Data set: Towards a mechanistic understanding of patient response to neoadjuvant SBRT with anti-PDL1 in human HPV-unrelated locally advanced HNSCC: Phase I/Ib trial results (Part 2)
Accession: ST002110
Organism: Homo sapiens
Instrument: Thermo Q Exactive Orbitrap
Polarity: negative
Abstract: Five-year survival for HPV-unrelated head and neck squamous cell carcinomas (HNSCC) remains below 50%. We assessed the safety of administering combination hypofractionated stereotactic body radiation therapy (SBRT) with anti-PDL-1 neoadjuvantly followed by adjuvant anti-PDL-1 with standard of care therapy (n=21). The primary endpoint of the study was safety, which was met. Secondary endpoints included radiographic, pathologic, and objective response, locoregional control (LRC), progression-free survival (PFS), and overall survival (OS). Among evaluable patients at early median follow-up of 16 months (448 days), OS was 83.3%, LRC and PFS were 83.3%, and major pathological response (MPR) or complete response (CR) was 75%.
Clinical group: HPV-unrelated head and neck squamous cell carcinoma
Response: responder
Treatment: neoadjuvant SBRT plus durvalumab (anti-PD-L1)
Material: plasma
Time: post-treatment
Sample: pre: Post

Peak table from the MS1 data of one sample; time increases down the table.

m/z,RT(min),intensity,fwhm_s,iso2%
171.067,3.79,1.8e5,3,-
242.176,3.79,1.7e5,2,-
243.160,3.79,1.3e5,2,-
180.940,3.79,1.2e5,2,-
295.807,3.79,1.2e5,3,-
134.071,3.79,1.2e5,4,-
171.102,3.79,1.1e5,4,-
253.809,3.79,9.8e4,3,-
172.062,3.79,9.7e4,3,-
213.089,3.79,9.6e4,3,-
225.089,3.79,9.0e4,2,-
540.331,3.79,8.9e4,4,-
177.077,3.79,7.1e4,3,-
131.070,3.79,7.1e4,4,-
352.997,3.79,7.1e4,4,-
278.870,3.79,7.0e4,5,-
237.089,3.79,6.8e4,2,-
252.100,3.79,6.7e4,2,-
183.067,3.79,6.0e4,5,-
227.105,3.79,6.0e4,2,-
292.900,3.79,5.9e4,4,-
158.071,3.79,5.8e4,2,-
239.105,3.79,5.4e4,2,-
201.089,3.79,5.2e4,3,-
240.907,3.79,5.0e4,5,-
210.078,3.79,4.9e4,1,-
240.160,3.79,4.7e4,2,-
156.056,3.79,4.5e4,4,-
299.802,3.79,4.5e4,3,-
266.116,3.79,4.5e4,3,-
221.121,3.79,4.3e4,6,-
80.024,3.79,4.2e4,4,-
175.098,3.79,4.1e4,2,-
203.092,3.79,3.9e4,6,-
160.062,3.79,3.7e4,4,-
256.236,3.79,3.6e4,9,-
185.118,3.79,3.6e4,5,-
173.995,3.79,3.4e4,4,-
191.093,3.79,3.4e4,2,-
93.044,3.79,3.3e4,5,-
214.922,3.79,3.2e4,2,-
316.890,3.79,3.2e4,9,-
237.915,3.79,3.2e4,3,-
354.993,3.79,3.1e4,5,-
343.213,3.79,3.0e4,1,-
287.186,3.79,3.0e4,3,-
241.120,3.79,2.9e4,2,-
269.176,3.79,2.9e4,2,-
231.123,3.79,2.9e4,7,-
129.091,3.79,2.8e4,5,-
257.176,3.79,2.8e4,3,-
199.097,3.79,2.8e4,4,-
199.073,3.79,2.6e4,2,-
143.035,3.79,2.5e4,4,-
279.233,3.79,2.4e4,4,-
169.051,3.79,2.4e4,5,-
219.087,3.79,2.3e4,5,-
273.135,3.79,2.2e4,4,-
183.102,3.79,2.2e4,3,-
293.127,3.79,1.9e4,2,-
161.082,3.80,1.7e5,3,-
186.078,3.80,1.6e5,2,-
146.071,3.80,1.6e5,4,-
144.056,3.80,1.5e5,4,-
150.066,3.80,1.4e5,4,-
108.055,3.80,1.1e5,5,-
162.077,3.80,1.1e5,2,-
200.093,3.80,1.1e5,2,-
138.066,3.80,1.1e5,5,-
148.062,3.80,1.1e5,3,-
283.191,3.80,9.6e4,2,-
198.078,3.80,9.5e4,2,-
282.207,3.80,8.6e4,2,-
175.062,3.80,8.5e4,3,-
174.078,3.80,8.4e4,2,-
165.077,3.80,8.1e4,2,-
189.077,3.80,7.9e4,3,-
215.104,3.80,7.7e4,3,-
188.093,3.80,7.6e4,3,-
162.066,3.80,7.5e4,5,-
123.968,3.80,7.2e4,2,-
149.082,3.80,6.9e4,3,-
185.082,3.80,6.8e4,3,-
133.039,3.80,6.2e4,4,-
290.903,3.80,6.0e4,4,-
212.094,3.80,5.9e4,3,-
281.249,3.80,5.5e4,6,-
137.082,3.80,5.4e4,1,-
124.965,3.80,5.2e4,2,-
81.044,3.80,4.9e4,5,-
73.028,3.80,4.9e4,6,-
351.997,3.80,4.7e4,6,-
259.155,3.80,4.5e4,4,-
74.023,3.80,4.5e4,5,-
214.109,3.80,4.0e4,3,-
243.100,3.80,3.7e4,3,-
273.171,3.80,3.6e4,4,-
130.086,3.80,3.2e4,5,-
152.082,3.80,3.2e4,3,-
240.100,3.80,3.1e4,4,-
151.039,3.80,3.1e4,7,-
552.367,3.80,3.1e4,4,-
156.996,3.80,3.0e4,4,-
174.066,3.80,2.9e4,4,-
164.082,3.80,2.9e4,5,-
218.104,3.80,2.8e4,1,-
268.132,3.80,2.7e4,2,-
356.993,3.80,2.5e4,4,-
150.030,3.80,2.4e4,2,-
131.016,3.80,2.3e4,5,-
117.045,3.80,2.3e4,5,-
527.318,3.80,2.2e4,4,-
122.071,3.80,2.2e4,4,-
89.940,3.80,1.8e4,2,-
348.997,3.81,1.3e5,9,-
112.936,3.81,7.9e4,4,-
172.997,3.81,6.7e4,5,-
203.128,3.81,3.4e4,5,-
177.948,3.81,2.2e4,4,-
227.201,3.81,2.0e4,11,-
161.889,3.81,4.6e4,5,-
98.954,3.81,3.3e4,4,-
217.108,3.81,2.6e4,6,-
558.333,3.81,1.5e4,6,-
236.916,3.82,1.7e5,4,-
526.315,3.82,7.1e4,4,-
196.885,3.82,6.0e4,5,-
162.887,3.82,5.3e4,5,-
166.890,3.82,3.4e4,5,-
163.889,3.82,3.3e4,5,-
299.044,3.82,2.4e4,9,-
301.202,3.82,1.8e4,4,-
285.083,3.83,1.6e5,15,-
238.911,3.83,1.5e5,5,-
285.989,3.83,1.4e5,6,-
187.133,3.83,1.1e5,4,-
580.326,3.83,9.8e4,5,-
173.117,3.83,9.7e4,5,-
76.969,3.83,8.7e4,28,-
164.888,3.83,8.0e4,5,-
217.144,3.83,3.4e4,5,-
189.112,3.83,3.1e4,6,-
147.029,3.83,2.9e4,11,-
245.139,3.83,2.4e4,6,-
229.180,3.83,2.4e4,4,-
241.074,3.83,2.3e4,14,-
239.911,3.83,2.3e4,5,-
243.196,3.83,2.1e4,5,-
380.257,3.83,1.7e4,7,-
178.944,3.83,1.4e5,5,-
204.903,3.83,7.4e4,7,-
299.099,3.83,5.5e4,10,-
582.378,3.83,5.4e4,6,-
201.149,3.83,5.0e4,6,-
201.904,3.83,5.0e4,8,-
376.226,3.83,3.6e4,5,-
206.905,3.83,3.2e4,7,-
215.165,3.83,2.8e4,5,-
356.847,3.83,2.6e4,4,-
245.175,3.83,2.6e4,4,-
240.076,3.83,2.5e4,13,-
200.903,3.83,2.4e4,9,-
99.970,3.83,2.2e4,6,-
158.992,3.83,1.9e4,5,-
275.879,3.83,1.6e4,2,-
447.926,3.83,1.6e4,8,-
401.291,3.83,1.2e4,2,-
202.903,3.84,4.7e4,7,-
164.011,3.84,3.6e4,12,-
231.160,3.84,3.6e4,4,-
346.056,3.84,3.4e4,12,-
171.019,3.84,3.4e4,19,-
171.138,3.84,3.2e4,6,-
271.228,3.84,2.8e4,7,-
186.887,3.84,2.2e4,26,-
279.870,3.84,1.4e4,3,-
135.970,3.84,1.2e4,4,-
199.896,3.84,8.3e4,4,-
203.904,3.84,2.7e4,13,-
593.479,3.84,2.4e4,4,-
585.360,3.84,1.7e4,4,-
246.936,3.84,1.5e4,10,-
262.819,3.85,3.0e4,12,-
818.553,3.85,2.3e4,6,-
259.819,3.85,2.2e4,10,-
138.018,3.85,2.0e4,6,-
256.820,3.85,1.9e4,6,-
820.567,3.85,1.2e4,2,-
236.870,3.86,1.1e5,23,-
133.013,3.86,3.7e4,11,-
260.818,3.86,2.5e4,11,-
250.942,3.86,1.8e4,14,-
193.023,3.86,1.7e4,13,-
763.560,3.86,1.6e4,6,-
146.897,3.86,1.5e4,24,-
201.957,3.86,1.4e4,6,-
248.973,3.86,1.2e4,8,-
234.872,3.86,1.7e5,25,-
378.241,3.86,1.4e5,6,-
242.872,3.86,1.1e5,24,-
239.871,3.86,1.1e5,25,-
584.357,3.86,5.5e4,6,-
207.105,3.86,2.8e4,21,-
311.856,3.86,2.4e4,7,-
241.870,3.86,1.4e4,23,-
299.958,3.86,1.4e4,6,-
203.056,3.86,1.1e4,2,-
330.034,3.86,1.0e4,2,-
306.857,3.87,3.4e4,8,-
309.856,3.87,3.2e4,10,-
215.009,3.88,1.0e5,12,-
111.007,3.88,3.6e4,27,-
269.212,3.88,1.7e4,8,-
200.949,3.88,1.4e4,10,-
345.001,3.88,3.2e4,6,-
590.346,3.88,2.7e4,6,-
308.855,3.88,1.9e4,10,-
171.910,3.89,4.7e4,10,-
314.858,3.89,2.1e4,6,-
350.002,3.89,1.1e4,13,-
145.013,3.89,1.1e4,5,-
142.974,3.89,9.1e3,2,-
329.030,3.90,1.0e5,25,-
66.016,3.90,5.5e4,25,-
310.855,3.90,3.8e4,10,-
153.867,3.90,3.1e4,6,-
173.008,3.90,2.4e4,13,-
256.846,3.90,1.7e4,11,-
177.902,3.90,1.7e4,10,-
98.965,3.90,1.5e4,12,-
160.062,3.90,1.3e4,21,-
120.895,3.90,1.3e4,6,-
240.081,3.90,1.2e4,8,-
144.915,3.90,1.1e4,5,-
143.914,3.90,7.8e4,9,-
264.821,3.90,1.5e4,10,-
78.958,3.91,1.1e5,25,-
346.993,3.91,8.5e4,20,-
138.889,3.91,8.5e4,12,-
344.005,3.91,7.0e4,15,-
312.855,3.91,4.8e4,10,-
196.894,3.91,4.5e4,10,-
150.888,3.91,3.0e4,9,-
155.865,3.91,1.9e4,8,-
400.762,3.91,1.7e4,9,-
161.099,3.91,1.5e4,6,-
110.071,3.91,1.3e4,21,-
152.082,3.91,1.3e4,18,-
123.066,3.91,1.2e4,4,-
202.928,3.91,1.0e4,4,-
96.983,3.91,8.7e3,6,-
184.954,3.92,2.5e4,9,-
398.761,3.92,1.4e4,6,-
287.080,3.92,1.3e4,7,-
88.011,3.92,1.0e4,7,-
213.879,3.92,1.0e4,6,-
191.056,3.92,9.9e3,4,-
414.887,3.92,9.6e3,5,-
155.035,3.92,9.1e3,4,-
290.945,3.92,1.6e4,8,-
339.796,3.93,5.8e4,12,-
292.837,3.93,3.7e4,7,-
272.883,3.94,8.8e4,20,-
337.796,3.94,7.6e4,12,-
342.798,3.94,4.3e4,12,-
316.779,3.94,3.3e4,7,-
176.935,3.94,1.9e4,22,-
372.808,3.94,1.5e4,7,-
244.939,3.94,1.1e4,9,-
394.763,3.94,1.0e4,5,-
176.894,3.94,1.4e4,14,-
93.021,3.94,1.1e4,22,-
126.018,3.94,8.6e3,2,-
99.044,3.95,9.9e3,10,-
199.850,3.96,1.7e4,9,-
125.899,3.96,1.4e4,3,-
199.170,3.96,1.3e4,8,-
127.075,3.96,1.1e4,8,-
276.820,3.96,9.8e3,2,-
134.059,3.96,8.6e3,4,-
217.853,3.96,1.3e5,10,-
214.859,3.96,5.9e4,11,-
234.819,3.96,5.3e4,6,-
190.888,3.96,5.0e4,30,-
336.795,3.96,4.5e4,12,-
218.852,3.96,3.7e4,8,-
192.890,3.96,2.4e4,23,-
169.833,3.96,2.3e4,6,-
236.817,3.96,1.9e4,6,-
167.836,3.96,1.7e4,6,-
286.083,3.96,1.5e4,11,-
235.820,3.96,1.4e4,4,-
100.924,3.96,1.3e4,8,-
397.763,3.96,1.1e4,9,-
117.003,3.96,1.1e4,29,-
143.898,3.96,1.1e4,26,-
199.133,3.96,9.8e3,3,-
369.005,3.96,9.3e3,3,-
167.019,3.96,8.6e3,2,-
299.958,3.96,8.6e3,5,-
154.974,3.96,8.3e3,3,-
210.078,3.97,1.5e4,17,-
264.952,3.97,1.4e4,25,-
103.029,3.97,1.3e4,4,-
66.010,3.97,1.2e4,13,-
258.818,3.97,1.1e4,3,-
340.796,3.98,1.2e5,12,-
338.795,3.98,8.7e4,12,-
334.797,3.98,7.1e4,12,-
242.867,4.00,7.9e3,3,-
291.083,4.01,7.2e4,19,-
109.003,4.01,1.0e4,3,-
95.979,4.03,5.6e4,19,-
92.032,4.03,5.2e4,25,-
184.889,4.03,3.9e4,25,-
188.887,4.03,3.7e4,30,-
353.010,4.03,3.4e4,24,-
442.017,4.03,2.1e4,14,-
120.895,4.03,8.5e3,3,-
505.988,4.03,7.3e4,24,-
426.022,4.03,7.2e4,30,-
192.911,4.03,7.0e4,18,-
189.888,4.03,2.2e4,26,-
192.926,4.03,1.9e4,22,-
115.989,4.03,1.9e4,23,-
482.961,4.03,1.6e4,24,-
204.088,4.03,1.2e4,15,-
88.011,4.03,1.1e4,2,-
208.934,4.04,1.3e4,25,-
158.054,4.04,9.8e3,4,-
369.005,4.05,1.1e4,2,-
527.970,4.05,1.0e4,19,-
330.033,4.05,1.0e4,4,-
506.991,4.05,9.9e3,4,-
196.909,4.06,4.1e4,24,-
156.920,4.06,4.0e4,23,-
187.888,4.06,3.2e4,27,-
190.072,4.06,2.5e4,10,-
129.018,4.06,1.6e4,9,-
162.077,4.06,1.1e4,12,-
521.982,4.06,1.1e4,15,-
131.035,4.07,1.1e5,11,-
99.005,4.07,5.4e4,11,-
107.037,4.07,3.7e4,12,-
101.932,4.07,1.5e4,6,-
119.035,4.07,1.5e4,11,-
119.043,4.07,1.2e4,21,-
164.963,4.07,1.2e4,12,-
192.077,4.07,1.2e4,16,-
144.897,4.07,1.1e4,20,-
182.874,4.07,1.1e4,6,-
196.062,4.07,1.0e4,11,-
149.071,4.07,9.2e3,6,-
101.974,4.07,9.0e3,5,-
181.008,4.07,9.0e3,3,-
220.913,4.07,7.9e3,3,-
183.102,4.07,7.8e3,5,-
100.984,4.07,5.7e4,11,-
162.959,4.07,2.9e4,7,-
116.971,4.07,2.0e4,12,-
191.093,4.07,1.6e4,18,-
280.989,4.07,1.2e4,9,-
190.061,4.07,1.1e4,15,-
123.007,4.07,1.1e4,22,-
96.983,4.07,8.2e3,4,-
253.866,4.07,6.9e3,3,-
105.044,4.08,1.5e5,28,-
141.016,4.08,7.1e4,10,-
138.909,4.08,3.1e4,8,-
96.976,4.08,2.9e4,23,-
115.029,4.08,2.4e4,27,-
273.883,4.08,1.8e4,19,-
150.961,4.08,1.7e4,9,-
131.043,4.08,1.5e4,18,-
114.988,4.08,1.4e4,13,-
176.082,4.08,1.2e4,22,-
142.948,4.08,1.1e4,12,-
140.899,4.08,1.1e4,22,-
123.066,4.08,1.1e4,11,-
262.852,4.08,1.1e4,10,-
217.072,4.08,1.0e4,15,-
113.925,4.08,9.9e3,26,-
148.050,4.09,1.7e5,17,-
134.972,4.09,1.0e5,12,-
164.956,4.09,4.7e4,13,-
110.043,4.09,3.9e4,15,-
166.993,4.09,3.1e4,9,-
206.897,4.09,2.9e4,11,-
173.046,4.09,2.7e4,11,-
213.001,4.09,2.7e4,13,-
184.949,4.09,2.3e4,11,-
184.915,4.09,2.0e4,13,-
184.985,4.09,2.0e4,28,-
368.985,4.09,2.0e4,14,-
180.925,4.09,1.8e4,9,-
76.957,4.09,1.8e4,11,-
140.001,4.09,1.6e4,18,-
184.875,4.09,1.6e4,13,-
351.012,4.09,1.5e4,15,-
122.071,4.09,1.4e4,18,-
